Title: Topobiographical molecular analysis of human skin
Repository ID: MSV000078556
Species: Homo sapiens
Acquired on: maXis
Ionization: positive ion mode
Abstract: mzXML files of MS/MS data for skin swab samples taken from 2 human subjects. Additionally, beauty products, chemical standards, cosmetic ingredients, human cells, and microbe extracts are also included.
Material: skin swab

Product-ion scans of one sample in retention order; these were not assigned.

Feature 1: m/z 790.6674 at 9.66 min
(95.080 8)|(105.067 7)|(107.084 7)|(112.084 7)|(115.112 8)|(119.084 8)|(120.091 8)|(133.101 8)|(150.084 8)|(167.919 8)|(181.123 7)|(195.101 7)|(203.127 9)|(209.112 8)|(211.101 7)|(223.054 7)|(227.141 7)|(270.216 7)|(293.142 7)|(299.063 7)|(309.279 78)|(310.283 26)|(311.297 9)|(337.102 7)|(365.134 12)|(428.283 9)|(433.764 7)|(473.318 7)|(483.363 7)|(503.295 9)|(521.453 8)|(733.384 7)|(787.589 7)|(788.606 11)|(788.661 16)|(790.673 100)

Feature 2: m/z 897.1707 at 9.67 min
(102.104 10)|(115.111 18)|(117.089 26)|(121.069 10)|(173.096 11)|(173.155 28)|(175.135 11)|(185.132 14)|(189.048 10)|(199.174 10)|(233.171 15)|(250.198 10)|(263.164 13)|(283.262 10)|(289.240 14)|(300.234 13)|(301.189 12)|(311.302 12)|(329.204 11)|(329.258 13)|(337.276 10)|(427.329 10)|(466.337 12)|(482.105 12)|(605.421 10)|(740.547 10)|(867.898 10)|(878.485 10)|(889.711 10)|(893.627 10)|(893.691 10)|(895.661 20)|(897.178 100)

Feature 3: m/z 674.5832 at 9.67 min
(125.092 7)|(126.099 7)|(149.128 8)|(173.155 12)|(192.033 7)|(245.001 8)|(245.226 12)|(272.200 8)|(282.256 7)|(283.261 100)|(284.267 14)|(307.260 29)|(308.267 15)|(309.273 8)|(310.276 12)|(315.124 8)|(323.255 8)|(337.103 57)|(359.217 12)|(361.177 10)|(361.239 8)|(365.133 97)|(377.231 10)|(379.243 7)|(383.323 7)|(439.231 7)|(538.497 8)|(639.567 15)|(641.561 9)|(655.436 7)|(659.570 8)|(667.457 7)|(671.499 10)|(672.498 18)|(672.588 7)|(672.995 7)

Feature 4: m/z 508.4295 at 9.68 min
(92.056 7)|(105.068 8)|(107.086 5)|(111.042 31)|(119.084 5)|(123.125 4)|(129.986 5)|(133.100 11)|(141.113 4)|(143.083 4)|(151.109 4)|(161.097 12)|(177.110 5)|(177.161 4)|(179.105 100)|(180.109 14)|(181.126 5)|(193.967 6)|(195.138 10)|(216.927 5)|(227.117 5)|(227.174 6)|(252.897 11)|(263.177 5)|(267.169 4)|(283.176 5)|(297.323 4)|(317.008 4)|(337.098 12)|(343.217 5)|(366.129 4)|(377.325 4)|(407.857 4)|(435.343 5)|(465.063 5)|(465.380 5)

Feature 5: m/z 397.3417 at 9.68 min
(97.103 8)|(119.086 7)|(123.938 6)|(133.066 6)|(141.113 7)|(148.101 7)|(149.024 8)|(155.074 8)|(175.113 6)|(182.106 7)|(182.192 6)|(185.129 8)|(190.897 8)|(191.180 7)|(193.970 7)|(195.120 6)|(196.121 13)|(226.952 7)|(227.063 6)|(233.225 6)|(252.881 6)|(275.259 6)|(281.145 6)|(297.251 7)|(313.161 8)|(337.106 5)|(371.210 6)|(395.207 7)|(395.303 6)|(395.365 18)|(397.344 100)

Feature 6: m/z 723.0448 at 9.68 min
(115.110 5)|(117.088 4)|(175.132 6)|(245.238 4)|(267.136 4)|(283.261 100)|(284.265 21)|(285.274 4)|(286.275 4)|(308.259 6)|(315.293 4)|(353.140 4)|(354.086 4)|(365.133 5)|(371.236 6)|(381.106 11)|(381.267 4)|(382.114 10)|(413.382 4)|(510.884 4)|(692.591 4)|(703.026 4)|(714.031 4)|(714.540 6)|(717.017 6)|(719.613 8)|(720.215 4)|(720.481 6)|(720.539 7)|(720.550 4)|(720.630 77)|(720.989 5)|(721.316 21)|(723.052 25)

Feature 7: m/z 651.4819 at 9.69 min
(109.072 4)|(133.102 3)|(255.231 12)|(281.243 6)|(282.246 4)|(283.262 9)|(309.280 16)|(310.281 4)|(319.217 4)|(323.297 4)|(337.104 100)|(338.107 30)|(339.106 4)|(647.493 5)|(648.577 7)|(648.975 5)|(649.474 6)|(649.488 4)|(651.489 22)

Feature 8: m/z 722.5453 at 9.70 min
(107.084 4)|(115.110 5)|(159.139 4)|(173.151 4)|(203.164 4)|(215.160 4)|(231.191 5)|(250.144 4)|(277.142 4)|(283.262 100)|(284.266 26)|(307.261 8)|(308.268 4)|(309.288 9)|(337.102 5)|(365.136 4)|(379.156 6)|(381.111 5)|(483.376 4)|(714.030 6)|(715.061 5)|(716.788 4)|(718.620 6)|(719.542 5)|(719.618 5)|(720.010 5)|(720.518 5)|(720.549 7)|(720.633 49)|(722.551 62)

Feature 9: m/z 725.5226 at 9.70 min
(109.101 7)|(115.113 13)|(117.091 8)|(173.153 20)|(174.154 10)|(185.132 7)|(273.178 6)|(279.072 6)|(283.261 25)|(284.214 6)|(284.266 30)|(337.106 11)|(365.141 10)|(381.106 7)|(382.107 8)|(384.203 7)|(417.198 7)|(427.295 7)|(429.283 8)|(659.470 7)|(714.524 12)|(715.036 8)|(721.636 20)|(722.057 7)|(722.323 7)|(722.550 84)|(722.631 11)|(723.050 100)|(723.223 7)|(723.322 9)|(723.553 95)|(725.529 64)

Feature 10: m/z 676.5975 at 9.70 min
(99.040 3)|(107.084 4)|(199.171 5)|(206.140 3)|(233.176 5)|(243.175 3)|(267.161 4)|(283.264 33)|(284.262 9)|(303.200 4)|(307.265 7)|(308.268 7)|(317.224 3)|(337.104 60)|(338.113 5)|(361.235 9)|(365.135 100)|(366.136 18)|(377.229 5)|(377.329 4)|(402.239 4)|(439.201 4)|(639.547 5)|(673.478 4)|(673.529 4)|(674.014 4)|(674.540 7)

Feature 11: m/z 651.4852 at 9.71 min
(141.165 3)|(227.204 3)|(229.153 4)|(255.229 8)|(269.726 3)|(281.248 4)|(283.264 3)|(309.279 7)|(310.288 4)|(337.102 100)|(337.260 3)|(338.107 33)|(339.109 5)|(377.231 5)|(398.996 3)|(617.505 3)|(647.461 4)|(648.435 4)|(648.578 8)|(649.485 5)

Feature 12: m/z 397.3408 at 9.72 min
(95.082 6)|(120.082 6)|(121.097 6)|(123.938 6)|(128.059 8)|(141.066 6)|(145.102 7)|(175.113 6)|(195.120 12)|(199.071 7)|(209.081 7)|(217.012 7)|(243.166 6)|(275.903 7)|(377.318 8)|(378.330 9)|(395.299 5)|(397.345 100)

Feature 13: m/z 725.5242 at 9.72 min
(115.112 5)|(117.089 10)|(173.153 14)|(243.178 4)|(269.716 4)|(283.265 8)|(284.269 9)|(285.271 9)|(337.105 7)|(357.292 4)|(371.234 8)|(381.113 7)|(469.292 5)|(561.413 4)|(714.023 9)|(714.550 7)|(716.036 5)|(716.512 4)|(717.010 4)|(720.360 4)|(721.558 8)|(721.636 7)|(721.764 5)|(722.327 4)|(722.552 94)|(722.643 11)|(722.873 5)|(723.052 100)|(723.209 5)|(723.557 43)|(723.645 7)|(725.530 70)

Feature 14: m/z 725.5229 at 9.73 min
(115.109 12)|(116.112 4)|(117.092 11)|(173.153 14)|(175.130 6)|(231.197 9)|(233.177 6)|(283.260 10)|(284.263 12)|(285.265 6)|(289.235 5)|(315.198 4)|(337.105 5)|(369.263 5)|(371.239 6)|(429.279 4)|(445.281 4)|(714.040 8)|(714.545 10)|(715.038 4)|(717.007 5)|(721.540 4)|(721.631 6)|(722.552 100)|(722.640 9)|(722.866 5)|(723.054 92)|(723.216 5)|(723.557 53)|(725.529 65)

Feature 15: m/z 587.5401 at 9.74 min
(97.112 4)|(107.964 4)|(109.103 3)|(119.091 4)|(123.041 3)|(129.991 4)|(136.116 3)|(148.118 3)|(149.095 4)|(163.103 3)|(203.037 3)|(205.195 3)|(209.114 6)|(223.141 4)|(239.238 4)|(243.929 4)|(277.923 3)|(279.223 4)|(283.262 29)|(284.268 3)|(308.726 4)|(309.275 3)|(333.304 3)|(337.101 3)|(387.774 3)|(389.336 7)|(418.258 4)|(420.881 3)|(489.854 3)|(490.840 3)|(500.961 4)|(540.405 3)|(549.455 16)|(550.455 9)|(571.534 4)|(587.548 100)

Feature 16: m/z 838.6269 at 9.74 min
(115.108 11)|(117.088 6)|(157.122 6)|(159.131 7)|(173.156 16)|(175.134 7)|(185.135 7)|(187.112 6)|(217.164 6)|(227.201 25)|(228.251 9)|(231.198 12)|(233.171 9)|(262.156 6)|(273.267 6)|(292.227 6)|(309.278 47)|(310.283 12)|(361.242 6)|(427.300 7)|(429.281 6)|(447.285 6)|(466.359 6)|(540.405 6)|(627.965 6)|(685.483 6)|(808.025 6)|(833.596 8)|(834.697 25)|(835.549 7)|(835.709 27)|(836.026 13)|(836.553 6)|(836.617 10)|(836.695 18)|(838.633 100)

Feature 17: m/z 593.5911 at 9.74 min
(105.073 7)|(109.062 7)|(111.081 6)|(174.136 8)|(179.141 7)|(183.102 8)|(186.085 8)|(230.920 7)|(235.132 9)|(249.149 7)|(255.228 12)|(275.164 8)|(279.165 7)|(284.260 14)|(285.271 15)|(293.175 25)|(294.191 6)|(295.179 7)|(295.222 10)|(298.246 9)|(309.273 13)|(309.321 45)|(310.309 94)|(311.314 28)|(312.318 6)|(327.337 20)|(328.349 6)|(335.872 7)|(337.100 11)|(575.434 6)|(590.442 7)|(590.941 6)|(591.343 7)|(591.450 9)|(591.948 8)|(593.596 100)

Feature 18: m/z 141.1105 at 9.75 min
(112.087 48)|(113.087 5)|(118.967 7)|(141.113 100)

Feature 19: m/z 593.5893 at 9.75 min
(117.094 6)|(134.103 7)|(141.115 6)|(145.118 6)|(165.090 5)|(183.101 6)|(203.144 6)|(206.116 6)|(211.090 6)|(212.102 6)|(245.226 5)|(249.145 6)|(277.177 6)|(279.155 7)|(279.191 8)|(282.284 10)|(283.265 9)|(284.264 7)|(293.169 13)|(295.227 18)|(309.325 25)|(310.308 100)|(311.312 28)|(327.335 20)|(330.345 6)|(364.776 6)|(365.138 6)|(401.223 7)|(444.161 6)|(464.390 6)|(472.359 5)|(492.829 9)|(577.930 6)|(590.448 8)|(591.437 7)|(593.597 59)

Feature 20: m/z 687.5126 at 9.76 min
(107.084 4)|(109.103 4)|(115.110 5)|(117.093 5)|(165.128 4)|(193.162 4)|(195.140 4)|(217.132 4)|(245.229 7)|(265.250 9)|(269.250 4)|(277.216 4)|(283.262 30)|(284.267 4)|(309.278 100)|(310.283 18)|(311.279 5)|(312.288 4)|(335.295 4)|(347.240 4)|(352.909 4)|(377.240 4)|(393.215 4)|(466.397 4)|(525.320 4)|(651.443 4)|(657.367 4)|(666.790 4)|(684.504 4)|(685.202 4)|(685.445 5)|(685.504 9)|(685.567 5)|(687.520 51)

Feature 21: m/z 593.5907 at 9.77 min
(109.105 5)|(117.087 4)|(141.115 4)|(149.044 4)|(157.106 5)|(165.128 7)|(175.126 5)|(179.178 4)|(184.891 4)|(232.172 4)|(245.139 4)|(255.230 7)|(264.162 5)|(276.203 4)|(284.257 4)|(293.177 6)|(309.325 29)|(310.309 81)|(311.311 28)|(312.319 14)|(319.263 4)|(325.847 4)|(327.332 14)|(337.101 4)|(343.217 5)|(359.215 5)|(365.131 7)|(483.271 5)|(497.487 4)|(576.494 6)|(590.400 5)|(590.448 12)|(591.451 12)|(591.553 6)|(591.956 5)|(593.596 100)

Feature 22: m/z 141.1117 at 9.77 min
(98.071 12)|(112.086 32)|(115.959 5)|(116.972 10)|(122.097 6)|(141.113 100)

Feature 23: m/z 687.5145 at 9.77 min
(107.090 7)|(107.973 5)|(121.102 11)|(131.088 6)|(133.086 5)|(175.097 5)|(175.129 5)|(187.085 5)|(233.155 6)|(251.205 5)|(262.194 5)|(265.253 9)|(283.263 15)|(284.985 6)|(309.277 100)|(310.280 21)|(311.292 7)|(319.242 6)|(323.293 5)|(383.344 6)|(402.235 10)|(411.362 11)|(461.831 5)|(596.789 5)|(678.971 7)|(683.485 7)|(684.448 8)|(684.534 12)|(685.030 6)|(685.191 7)|(685.509 11)|(687.515 89)

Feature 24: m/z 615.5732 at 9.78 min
(107.090 9)|(123.940 8)|(128.062 10)|(151.092 8)|(153.051 7)|(158.963 7)|(173.088 7)|(199.163 9)|(221.125 7)|(235.202 7)|(240.251 8)|(243.938 8)|(252.900 7)|(255.223 10)|(259.920 7)|(261.181 7)|(283.261 13)|(303.127 8)|(307.191 10)|(307.268 9)|(308.258 7)|(309.273 47)|(310.282 14)|(319.181 7)|(319.753 10)|(366.138 7)|(375.304 7)|(402.203 7)|(415.337 7)|(436.377 7)|(560.442 7)|(567.575 8)|(613.471 25)|(613.557 9)|(613.914 9)|(615.581 100)

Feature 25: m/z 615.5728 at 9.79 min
(119.080 6)|(133.099 4)|(139.117 6)|(208.914 5)|(243.166 6)|(255.179 4)|(264.178 6)|(272.253 6)|(277.159 6)|(289.247 6)|(307.262 7)|(309.276 23)|(310.282 4)|(310.843 4)|(313.277 4)|(337.102 8)|(338.118 4)|(342.341 5)|(353.047 6)|(357.067 8)|(389.279 4)|(419.348 5)|(431.329 4)|(437.998 5)|(439.318 6)|(481.891 4)|(495.427 4)|(529.406 4)|(573.437 4)|(579.576 6)|(595.546 4)|(596.488 6)|(612.191 5)|(612.463 8)|(613.477 14)|(615.577 100)

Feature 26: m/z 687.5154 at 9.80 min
(113.099 6)|(117.090 4)|(133.081 5)|(159.101 5)|(189.162 5)|(216.930 5)|(226.950 6)|(247.285 5)|(255.226 8)|(269.210 5)|(281.248 8)|(283.261 11)|(289.199 5)|(301.227 6)|(309.276 100)|(310.280 15)|(311.287 9)|(312.293 5)|(313.193 5)|(337.112 8)|(380.747 5)|(401.233 7)|(402.221 5)|(453.381 6)|(501.704 5)|(673.589 7)|(676.000 5)|(679.531 5)|(683.537 5)|(685.210 5)|(685.389 6)|(685.510 21)|(687.521 48)

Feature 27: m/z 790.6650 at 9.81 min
(93.066 7)|(95.087 12)|(107.084 6)|(111.079 8)|(115.109 4)|(163.146 5)|(200.861 6)|(221.164 5)|(226.946 7)|(232.100 6)|(233.188 6)|(263.703 6)|(284.807 5)|(309.278 100)|(310.284 25)|(312.287 7)|(334.739 7)|(337.103 5)|(351.223 7)|(365.135 5)|(465.389 5)|(475.414 7)|(484.351 6)|(485.345 5)|(497.048 7)|(573.894 7)|(591.448 6)|(613.899 5)|(682.498 7)|(753.086 6)|(774.676 5)|(781.541 5)|(787.592 14)|(788.114 5)|(788.677 8)|(790.673 97)

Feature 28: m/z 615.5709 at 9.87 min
(104.995 40)|(155.104 40)|(165.092 36)|(179.111 34)|(243.960 48)|(304.194 34)|(307.261 33)|(309.278 100)|(310.274 26)|(311.194 40)|(312.233 38)|(314.256 38)|(337.097 28)|(338.109 43)|(352.894 33)|(386.784 36)|(415.250 40)|(442.859 33)|(481.873 33)|(597.440 38)|(612.470 72)|(612.964 33)|(613.462 34)|(613.939 34)

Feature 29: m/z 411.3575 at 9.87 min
(109.101 7)|(121.095 6)|(123.942 8)|(129.067 6)|(130.972 7)|(141.115 8)|(147.082 7)|(149.128 6)|(161.098 8)|(175.110 5)|(177.087 8)|(184.886 7)|(200.123 7)|(252.041 7)|(255.217 7)|(275.274 5)|(278.982 6)|(301.216 7)|(302.138 6)|(324.002 7)|(338.672 7)|(343.895 8)|(347.017 7)|(347.115 7)|(395.366 7)|(411.359 100)

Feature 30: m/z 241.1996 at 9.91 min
(95.081 7)|(102.114 7)|(105.010 6)|(105.030 6)|(111.081 7)|(114.961 7)|(115.965 6)|(123.117 7)|(140.138 8)|(144.927 6)|(161.010 5)|(170.997 7)|(184.889 7)|(192.925 6)|(192.985 6)|(197.980 5)|(201.970 8)|(216.953 5)|(217.161 5)|(217.964 7)|(232.925 6)|(234.959 5)|(236.194 7)|(238.946 6)|(239.084 5)|(239.235 6)|(241.203 100)

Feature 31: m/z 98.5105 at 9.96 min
(90.006 100)|(95.946 76)

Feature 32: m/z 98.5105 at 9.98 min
(90.008 100)|(92.011 76)

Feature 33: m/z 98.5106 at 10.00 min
(87.883 71)|(90.009 79)|(91.004 100)

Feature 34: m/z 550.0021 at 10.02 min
(95.011 4)|(97.952 4)|(115.957 17)|(117.962 4)|(133.971 5)|(289.806 4)|(356.782 4)|(384.449 4)|(394.991 5)|(400.801 5)|(473.955 4)|(489.739 5)|(507.980 4)|(508.913 5)|(508.973 4)|(509.891 4)|(510.009 4)|(515.766 4)|(517.982 4)|(523.953 8)|(525.990 6)|(526.491 4)|(526.988 100)|(527.491 16)|(527.987 6)|(530.682 5)|(533.991 7)|(535.004 5)|(536.989 4)|(537.495 10)|(537.988 6)|(538.496 52)|(538.992 30)|(539.495 9)|(539.991 10)|(540.494 8)
